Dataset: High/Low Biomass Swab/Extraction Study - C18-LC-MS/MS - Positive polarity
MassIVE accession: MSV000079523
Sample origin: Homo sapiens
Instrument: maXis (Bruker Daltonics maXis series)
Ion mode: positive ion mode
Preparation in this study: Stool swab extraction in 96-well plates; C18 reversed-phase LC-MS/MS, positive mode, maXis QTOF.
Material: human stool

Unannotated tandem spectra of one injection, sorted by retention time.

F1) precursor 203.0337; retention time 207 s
<mz>84.9592 87.0484 101.9539 112.1122 116.9762 139.0689 141.1776 143.9977 144.1054 144.9970 154.9961 160.9886 162.0070 168.0005 175.0331 180.0196 181.0281 182.0005 185.1008 188.1509 197.0515 198.0100</mz>
<intensity>40 76 61 38 50 57 51 63 54 64 59 47 100 50 40 48 62 48 42 54 40 43</intensity>

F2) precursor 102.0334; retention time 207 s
<mz>78.0328 79.0179 80.0336 84.9613 88.0227 89.0446 90.0549 91.0254 97.0289 97.0869 100.0309</mz>
<intensity>9 85 13 10 100 10 4 10 29 2 16</intensity>

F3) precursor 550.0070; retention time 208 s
<mz>172.0994 218.0134 233.0817 249.1101 303.8889 321.2051 337.1100 337.1154 386.1193 412.9804 442.0522 449.1912 462.9133 471.1196 471.9831 510.4934 522.9260 525.9857 526.4326 526.9957 528.0167 536.9952</mz>
<intensity>38 56 34 36 36 44 46 40 52 42 36 36 36 37 44 35 48 42 38 100 34 37</intensity>

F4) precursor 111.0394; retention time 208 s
<mz>79.0195 84.0420 87.0012 88.0258 96.0105 96.0514 97.0301 98.9391 99.0119 99.8529 100.0119 101.8495 102.0242 108.9414 109.0431</mz>
<intensity>29 18 64 66 29 33 46 36 100 18 32 34 36 6 41</intensity>

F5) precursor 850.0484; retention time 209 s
<mz>178.0976 228.9081 230.9249 299.0493 360.1199 429.3865 431.9529 515.5010 543.3072 544.2344 568.4353 630.5139 632.6974 659.8682 677.5176 763.7711 808.0056 809.0016 809.9778 823.2098 835.5659 850.0417</mz>
<intensity>34 31 32 29 31 29 55 37 30 38 28 35 33 28 28 31 100 47 31 34 40 53</intensity>

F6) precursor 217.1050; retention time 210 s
<mz>101.0625 125.9852 127.0523 130.9998 135.9658 136.0724 139.0713 155.0779 157.1247 158.0856 159.9727 160.9962 176.1106 180.0291 188.9919 191.0089 192.9979 194.9737 201.0120 207.0638 215.0236 217.1044</mz>
<intensity>25 27 8 23 26 20 23 14 15 25 26 27 17 26 29 29 27 28 27 37 29 100</intensity>

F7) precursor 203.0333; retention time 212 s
<mz>101.0605 101.9538 102.0322 129.0116 130.0864 134.0115 138.0392 143.9969 144.0982 144.9956 158.0131 160.9869 162.0072 165.8121 179.9303 179.9943 180.0210 180.1010 183.9718 184.0878</mz>
<intensity>41 45 55 38 40 37 29 100 23 56 32 42 74 21 36 33 50 12 48 66</intensity>

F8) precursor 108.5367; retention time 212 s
<mz>86.0072 97.0320</mz>
<intensity>100 73</intensity>

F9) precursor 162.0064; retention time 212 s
<mz>75.9551 88.0772 98.1083 98.9826 105.0363 117.0321 117.0558 119.0431 127.0903 130.0344 139.9804 140.0295 140.0671 140.9840 143.1713 143.9670 143.9959 145.0329 145.1071 159.0720 160.0701 162.0101</mz>
<intensity>58 92 82 58 51 36 88 62 59 38 82 65 80 68 34 57 100 55 49 88 86 85</intensity>

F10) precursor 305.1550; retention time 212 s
<mz>143.9932 151.0366 164.0401 172.0942 173.0475 187.0045 199.0660 202.9928 220.0642 228.9652 233.9347 236.0957 238.0844 263.0375 276.0374 280.8779 281.0464 283.0847 285.1927 297.2160 303.0922 305.1557</mz>
<intensity>25 36 22 25 28 37 18 20 21 30 21 26 30 22 24 27 17 17 17 23 22 100</intensity>

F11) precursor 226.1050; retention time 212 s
<mz>84.9576 97.0653 101.9538 105.0350 131.9732 135.0816 142.9787 144.0266 149.0566 153.0911 160.9961 162.0087 184.0096 186.0107 192.1453 200.9922 201.9715 203.0013 209.0252 209.1523 216.1035 226.1071</mz>
<intensity>33 79 65 70 47 51 63 55 52 46 100 67 80 39 42 70 55 46 43 92 39 36</intensity>

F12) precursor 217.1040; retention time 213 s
<mz>91.0520 105.0342 116.0770 138.1373 146.9957 154.9862 158.0606 159.9836 164.0732 170.1514 173.0187 177.1119 177.9781 181.1110 183.0857 186.0378 195.0527 195.9450 197.0236 199.1109 207.0666 217.1027</mz>
<intensity>18 13 14 15 12 10 14 13 12 10 13 11 10 15 11 17 13 10 14 12 17 100</intensity>

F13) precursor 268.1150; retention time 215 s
<mz>89.0577 111.1208 124.0737 169.0148 171.0318 172.0995 173.0973 188.1918 190.9759 193.2493 195.0917 197.1158 214.1091 219.0686 229.1639 231.8322 240.2502 247.0152 247.0965 250.0210 250.1467 251.2076</mz>
<intensity>70 100 73 75 63 86 67 63 71 67 99 74 86 77 85 81 79 74 70 93 99 77</intensity>

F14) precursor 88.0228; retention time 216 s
<mz>87.0151 88.0213 88.0773</mz>
<intensity>49 100 55</intensity>

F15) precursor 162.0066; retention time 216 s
<mz>84.9653 101.0585 101.0945 101.9547 105.0343 109.0182 121.9699 137.0566 138.9822 139.9810 141.1233 142.9716 143.9957 145.0188 145.1216 148.0365 149.9829 151.0635 156.0648 160.0616 162.0076</mz>
<intensity>36 40 36 51 42 38 46 60 38 83 35 38 60 38 44 50 33 48 16 37 100</intensity>

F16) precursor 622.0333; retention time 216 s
<mz>215.0731 233.0720 268.1179 295.0777 366.9469 409.0626 413.2633 438.9019 481.4026 494.9630 525.6666 532.0264 544.5916 545.1392 558.0265 559.1213 564.8998 584.5315 598.5446 605.5401 614.2356 618.0208</mz>
<intensity>74 71 69 84 76 78 87 75 85 93 72 81 100 74 71 75 71 88 100 78 74 72</intensity>

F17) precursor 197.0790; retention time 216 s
<mz>111.9649 114.9509 128.0200 133.0948 143.9957 146.9813 152.1087 153.9756 155.0704 172.0108 173.1182 174.9699 176.0404 176.0578 179.0076 179.1073 180.1118 181.1218 191.0638 192.9620 197.0779</mz>
<intensity>30 37 25 32 22 15 23 43 16 34 40 21 34 39 53 39 26 39 17 36 100</intensity>

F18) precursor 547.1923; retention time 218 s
<mz>121.0845 179.0142 215.0207 223.1454 225.0800 229.9170 247.0591 267.9976 295.0164 337.1005 351.0474 368.9302 405.9163 406.9464 420.6604 451.4866 458.3946 464.9648 488.0035 519.1866 524.7327 527.0004</mz>
<intensity>30 26 33 29 27 31 32 29 27 100 32 29 31 28 26 35 27 28 28 33 35 59</intensity>

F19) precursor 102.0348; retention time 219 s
<mz>79.0157 83.8708 84.9558 88.0231 97.0263 102.0343</mz>
<intensity>51 13 22 100 17 25</intensity>

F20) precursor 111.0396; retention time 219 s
<mz>77.9995 79.0284 87.0052 88.0239 91.0274 97.0266 98.0040 99.0119 100.0299 101.0585 102.0322 111.0370</mz>
<intensity>36 8 28 100 37 63 28 61 25 22 33 37</intensity>

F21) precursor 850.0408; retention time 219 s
<mz>147.9036 207.1297 282.8542 297.0860 327.0397 413.9793 434.2909 459.4978 499.1920 547.1865 560.8718 567.6489 580.0652 591.9335 647.6024 651.4837 656.8842 675.9928 782.9233 808.0066 808.9854 850.0474</mz>
<intensity>56 49 53 46 54 54 59 60 49 46 57 49 50 61 51 51 48 74 47 100 69 72</intensity>

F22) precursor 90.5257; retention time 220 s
<mz>79.0179 79.0884 79.1132 88.0235</mz>
<intensity>78 11 7 100</intensity>

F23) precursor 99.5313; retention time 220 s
<mz>79.0177 87.0039 88.0225 97.0340 97.9921</mz>
<intensity>62 47 100 62 40</intensity>

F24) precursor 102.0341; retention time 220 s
<mz>79.0181 79.0990 79.9110 82.0220 84.9595 88.0239 88.0624 88.1002 90.9685 91.0027 91.0273 97.0292 99.0242 100.0333 100.0994</mz>
<intensity>54 1 3 9 9 100 6 8 3 11 9 28 10 18 4</intensity>

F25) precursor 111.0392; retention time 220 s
<mz>79.0166 87.0057 87.8964 88.0456 89.9719 96.0066 97.0280 98.9569 99.0143 105.0159</mz>
<intensity>100 43 39 10 4 39 100 36 100 53</intensity>

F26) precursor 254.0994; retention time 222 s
<mz>97.9922 103.9835 105.0384 107.0571 134.9662 158.0232 159.0145 159.1123 170.9850 172.0961 172.1361 173.0947 186.1167 189.9936 193.0450 206.9723 213.0138 213.0980 215.0557 225.0890 244.1707 254.0998</mz>
<intensity>31 42 29 33 29 50 32 32 32 100 42 43 30 38 31 27 36 40 32 30 26 70</intensity>

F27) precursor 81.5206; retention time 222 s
<mz>79.0182</mz>
<intensity>100</intensity>

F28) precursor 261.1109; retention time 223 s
<mz>97.9902 144.0386 150.0682 151.1149 156.0301 162.0119 178.9945 183.1396 188.9290 196.0704 197.0013 200.1307 203.0297 204.0622 206.9751 211.0625 218.9244 221.0446 221.0653 239.1360 244.9977</mz>
<intensity>58 72 37 100 28 62 82 38 86 63 70 99 39 93 45 65 73 68 13 42 63</intensity>

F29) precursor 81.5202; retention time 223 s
<mz>77.6312 79.0177 79.5151 79.7227</mz>
<intensity>61 100 35 28</intensity>

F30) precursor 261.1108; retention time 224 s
<mz>126.9805 136.9272 145.0424 160.9935 173.9798 178.8970 180.0237 187.0643 194.9416 201.0824 201.1388 202.0025 203.0382 219.9492 221.0504 233.1113 237.0865 237.9628 238.0272 238.0579 245.9601 261.1147</mz>
<intensity>9 10 7 10 8 7 8 9 8 8 10 7 8 10 8 8 7 9 8 8 10 100</intensity>
